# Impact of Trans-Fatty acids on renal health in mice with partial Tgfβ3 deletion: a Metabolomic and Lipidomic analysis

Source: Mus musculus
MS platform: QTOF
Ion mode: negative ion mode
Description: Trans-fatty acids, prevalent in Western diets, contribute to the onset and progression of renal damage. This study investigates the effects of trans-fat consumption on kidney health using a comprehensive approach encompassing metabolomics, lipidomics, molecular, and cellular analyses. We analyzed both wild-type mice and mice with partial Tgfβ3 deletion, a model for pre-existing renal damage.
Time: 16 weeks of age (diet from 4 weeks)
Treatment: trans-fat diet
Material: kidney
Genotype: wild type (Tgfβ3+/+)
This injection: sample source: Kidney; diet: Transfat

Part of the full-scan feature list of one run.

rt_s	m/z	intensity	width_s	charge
1123	336.877	1.0e3	33	-
1124	783.517	2.9e3	14	1
1124	847.649	1.2e3	33	1
1124	776.555	1.1e3	11	-
1125	792.416	3.3e3	15	-
1125	812.473	2.6e3	15	-
1125	993.649	1.7e3	62	-
1125	798.495	1.1e3	12	-
1126	794.414	2.4e3	15	1
1128	793.420	1.7e3	14	-
1128	813.476	1.7e3	16	-
1128	757.519	1.1e3	14	-
1128	988.621	1.1e3	62	-
1129	252.997	1.5e3	180	-
1129	797.654	1.4e3	52	-
1129	218.884	1.3e3	18	-
1129	788.465	1.2e3	14	-
1130	1003.603	2.0e3	54	1
1131	296.989	1.0e3	5	-
1131	126.936	1.0e3	16	-
1133	607.040	2.4e3	273	-
1133	1113.170	1.3e3	190	-
1134	1125.170	3.0e3	192	-
1134	188.947	1.1e3	68	-
1134	144.959	9.8e2	40	-
1135	994.650	1.0e3	51	-
1136	110.977	1.2e3	23	-
1137	305.861	1.1e3	23	-
1138	877.701	2.6e3	38	1
1138	860.636	1.7e3	56	-
1138	836.553	1.2e3	11	-
1140	920.650	1.0e3	12	-
1141	847.679	2.6e3	55	-
1142	682.592	2.1e3	12	1
1142	646.615	1.9e3	10	1
1142	771.481	1.1e3	7	-
1142	760.606	1.1e3	8	-
1142	129.937	1.1e3	21	-
1143	709.609	2.7e3	13	1
1143	913.662	1.7e3	47	-
